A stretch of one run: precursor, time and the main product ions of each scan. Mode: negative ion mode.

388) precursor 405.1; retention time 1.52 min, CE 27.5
m/z:
140.0 152.0 179.1 182.0 212.1 221.3 243.1 272.0 290.0 293.1 344.2 362.1
abundance:
21 219 56 105 120 40 22 162 458 41 72 999

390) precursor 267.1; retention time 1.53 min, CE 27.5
m/z:
135.0
abundance:
999

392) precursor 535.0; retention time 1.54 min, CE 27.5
m/z:
267.1
abundance:
999

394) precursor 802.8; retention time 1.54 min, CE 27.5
m/z:
267.0 534.9
abundance:
519 999

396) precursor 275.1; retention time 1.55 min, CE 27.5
m/z:
127.1 128.0 145.0 145.9 230.9 257.2
abundance:
21 343 999 72 47 91

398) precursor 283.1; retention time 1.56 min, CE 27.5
m/z:
151.0 152.0
abundance:
999 27

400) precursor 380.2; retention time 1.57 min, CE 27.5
m/z:
146.1 200.1 263.1 290.1 308.1 309.1 362.2 363.1
abundance:
45 30 49 33 999 124 221 38

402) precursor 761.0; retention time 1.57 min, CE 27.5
m/z:
378.2 380.2
abundance:
22 999

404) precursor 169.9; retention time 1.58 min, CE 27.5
m/z:
58.0 66.9 108.0 125.4 126.0 128.0 142.0
abundance:
31 163 37 135 575 999 131

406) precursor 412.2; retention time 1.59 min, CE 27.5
m/z:
127.9 134.9 283.1 284.0
abundance:
88 319 999 39

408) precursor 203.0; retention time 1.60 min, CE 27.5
m/z:
96.8 121.1 122.9 124.1 172.9 174.0 203.0
abundance:
42 42 480 36 999 75 75

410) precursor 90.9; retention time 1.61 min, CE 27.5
m/z:
59.0 70.9 89.0 90.9
abundance:
58 90 44 999

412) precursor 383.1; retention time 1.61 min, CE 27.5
m/z:
221.1 222.1
abundance:
999 92

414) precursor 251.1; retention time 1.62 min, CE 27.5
m/z:
121.0 121.9 134.9 136.1 161.0 206.0 233.1 233.9
abundance:
138 25 999 62 54 57 83 22

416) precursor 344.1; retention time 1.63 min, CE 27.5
m/z:
190.0 233.9 282.1 285.0 300.0 302.0 326.1
abundance:
329 78 167 31 999 65 59

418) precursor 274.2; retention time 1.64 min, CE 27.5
m/z:
173.0 230.1
abundance:
107 999

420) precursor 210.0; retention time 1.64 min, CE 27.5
m/z:
192.1
abundance:
999

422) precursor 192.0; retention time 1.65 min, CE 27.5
m/z:
121.0 133.0 149.1 150.0 151.0 165.0 174.0 175.0 191.9
abundance:
122 96 80 999 65 52 311 29 796

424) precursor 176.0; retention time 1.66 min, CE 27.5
m/z:
129.0 131.0 131.9 133.0 147.0 147.9 149.0 158.0 176.0
abundance:
9 6 9 10 14 60 9 8 999

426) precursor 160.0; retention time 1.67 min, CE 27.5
m/z:
115.0 116.1 160.0
abundance:
5 6 999

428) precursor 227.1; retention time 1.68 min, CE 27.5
m/z:
183.0 184.1
abundance:
999 65

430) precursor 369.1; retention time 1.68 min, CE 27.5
m/z:
158.2 169.1 181.1 199.0 202.0 211.2 217.1 231.1 241.1 243.0 249.1 261.1 271.1 279.1 289.0 296.2 307.2 309.2 352.0
abundance:
25 108 171 603 593 108 31 36 34 611 203 428 210 173 40 96 32 67 999

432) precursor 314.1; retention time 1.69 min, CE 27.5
m/z:
270.0
abundance:
999

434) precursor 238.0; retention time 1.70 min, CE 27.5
m/z:
194.0
abundance:
999

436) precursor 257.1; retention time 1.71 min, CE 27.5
m/z:
99.9 124.0 125.0 137.0 139.0 142.0 167.1 194.1 195.3 196.2 199.2 201.2 212.1 213.2 214.1 238.1 239.3 240.1
abundance:
117 132 999 52 93 27 206 143 36 219 31 36 44 33 170 454 130 597

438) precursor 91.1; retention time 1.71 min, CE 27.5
m/z:
59.0 71.0 88.9 90.9
abundance:
46 94 50 999

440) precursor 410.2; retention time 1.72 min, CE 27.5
m/z:
229.0 273.0 290.1 349.2 375.2 392.3 393.2
abundance:
46 79 999 51 33 275 724

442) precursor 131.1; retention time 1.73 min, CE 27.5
m/z:
85.0 86.1 113.0 131.0
abundance:
150 5 15 999

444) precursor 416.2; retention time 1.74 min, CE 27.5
m/z:
125.0 126.0 158.0 176.0 206.1 218.1 223.0 229.9 231.0 273.0 290.0 341.0 372.1 373.0 374.1 375.1 398.4 399.1
abundance:
999 63 47 62 42 43 110 306 32 29 267 28 57 293 290 48 21 160

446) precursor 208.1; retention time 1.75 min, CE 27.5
m/z:
109.0 110.0 165.9 208.0
abundance:
999 65 192 199

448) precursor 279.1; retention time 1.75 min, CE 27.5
m/z:
134.0 143.9 159.9 235.0 261.0
abundance:
23 48 999 55 75

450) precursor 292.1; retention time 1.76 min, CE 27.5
m/z:
101.1 130.0 160.9 172.1 202.0 214.1 232.0 244.1 274.0
abundance:
48 131 73 39 999 26 100 407 77

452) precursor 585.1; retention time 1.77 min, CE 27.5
m/z:
202.1 244.1 292.0
abundance:
168 55 999

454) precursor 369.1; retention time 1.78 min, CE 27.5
m/z:
158.1 169.1 181.0 199.1 202.1 211.1 217.1 231.0 241.1 243.1 249.1 261.1 271.1 279.0 289.1 296.2 309.1 352.1
abundance:
21 75 96 424 323 63 22 21 23 297 127 231 77 92 21 82 24 999

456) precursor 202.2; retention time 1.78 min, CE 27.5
m/z:
130.0
abundance:
999

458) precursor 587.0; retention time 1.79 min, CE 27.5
m/z:
202.0 203.1 214.1 233.0 244.0 244.9 292.0 293.2
abundance:
170 117 25 24 64 45 999 898

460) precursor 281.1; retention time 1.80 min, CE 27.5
m/z:
134.9 136.0 191.0 201.0 231.1 249.0 263.0
abundance:
999 64 64 32 32 68 54

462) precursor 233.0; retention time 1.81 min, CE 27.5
m/z:
81.0 97.0 153.0 154.1
abundance:
39 27 999 72

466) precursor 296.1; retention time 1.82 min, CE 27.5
m/z:
132.9 149.9 151.0 163.9 191.1 206.0 264.0 278.1
abundance:
106 999 62 278 52 130 58 33

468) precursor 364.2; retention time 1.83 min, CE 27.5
m/z:
277.2 278.2
abundance:
999 41

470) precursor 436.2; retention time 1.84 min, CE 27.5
m/z:
274.1 302.2 316.0 346.1 347.2 358.2 376.2 392.2 400.2 418.0
abundance:
150 37 54 999 91 31 147 42 48 162

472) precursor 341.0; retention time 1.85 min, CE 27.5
m/z:
297.0
abundance:
999

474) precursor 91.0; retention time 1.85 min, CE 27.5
m/z:
59.0 70.9 88.9 90.9
abundance:
78 95 35 999

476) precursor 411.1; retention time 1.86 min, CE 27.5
m/z:
127.9 134.0 276.2 281.4 282.1 330.2 366.2 367.0 368.2 392.1 393.2 394.1
abundance:
999 607 26 68 107 25 25 41 21 45 40 20

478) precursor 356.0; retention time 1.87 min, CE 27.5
m/z:
194.0 312.1
abundance:
999 55

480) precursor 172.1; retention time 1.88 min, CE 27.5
m/z:
73.0 153.2 154.1 172.1
abundance:
21 26 999 234

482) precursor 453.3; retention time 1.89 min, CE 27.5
m/z:
187.0 195.0 213.0 221.0 231.1 232.1 337.1 343.3 435.1
abundance:
32 21 28 62 999 44 60 23 47

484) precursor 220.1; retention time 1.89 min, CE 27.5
m/z:
128.1 129.0 148.1 172.0 173.1 174.2 175.1 176.1
abundance:
339 39 75 999 49 27 178 214

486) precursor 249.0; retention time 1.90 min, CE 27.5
m/z:
135.0 191.0
abundance:
999 34

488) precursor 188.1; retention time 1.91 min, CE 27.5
m/z:
100.1 116.1 126.1 144.0 170.0 188.0
abundance:
64 248 44 999 39 184

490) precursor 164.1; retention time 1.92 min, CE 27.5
m/z:
71.9 147.0 164.0
abundance:
24 999 455

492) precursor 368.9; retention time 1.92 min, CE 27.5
m/z:
164.0 190.0 199.0 202.2 207.1 243.0 259.1 261.0 273.1 279.1 291.2 321.2 324.2 333.1 351.0 352.1 369.0
abundance:
51 143 35 36 57 72 60 306 21 285 38 86 24 503 999 56 104

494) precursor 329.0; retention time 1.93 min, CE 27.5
m/z:
164.0 284.0
abundance:
999 46

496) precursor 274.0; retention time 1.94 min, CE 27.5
m/z:
192.0 194.2 195.0
abundance:
53 999 20

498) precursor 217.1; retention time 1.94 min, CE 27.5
m/z:
79.9 80.8 96.9 137.0 138.1 216.9
abundance:
47 143 30 999 97 66

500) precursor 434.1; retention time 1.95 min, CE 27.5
m/z:
192.1 193.1 241.0 242.0 354.1 355.2
abundance:
276 26 999 60 596 109

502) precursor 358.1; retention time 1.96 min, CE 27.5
m/z:
167.0 168.0 195.0 244.1 315.0 316.1
abundance:
999 72 23 27 148 25

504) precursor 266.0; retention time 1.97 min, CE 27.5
m/z:
134.0
abundance:
999

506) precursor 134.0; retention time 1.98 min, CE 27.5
m/z:
133.8
abundance:
999

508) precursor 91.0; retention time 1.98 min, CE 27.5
m/z:
59.0 70.9 89.0 90.9
abundance:
58 81 40 999

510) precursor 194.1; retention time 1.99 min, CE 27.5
m/z:
121.0 123.0 138.9 148.9 149.9 151.1 164.0 166.0 179.0 194.0
abundance:
141 40 37 999 58 20 40 73 310 774

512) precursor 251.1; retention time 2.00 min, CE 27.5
m/z:
221.0 222.0 233.0
abundance:
999 82 35

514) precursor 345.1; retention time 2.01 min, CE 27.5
m/z:
263.0 264.3 265.1 266.1
abundance:
199 41 999 122

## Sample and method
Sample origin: Rattus norvegicus
Acquired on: Thermo Q Exactive Orbitrap
Preparation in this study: Brain hemisphere flash frozen in liquid nitrogen; reversed phase ACE Excel 2 C18-PFP column (100 x 2.1 mm, 2 um); Thermo Q Exactive Orbitrap, positive and negative modes.
Method: negative mode, reversed phase C18-PFP
Material: brain tissue
Run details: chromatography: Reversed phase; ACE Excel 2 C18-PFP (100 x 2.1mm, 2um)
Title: Cocaine administration and withdrawal
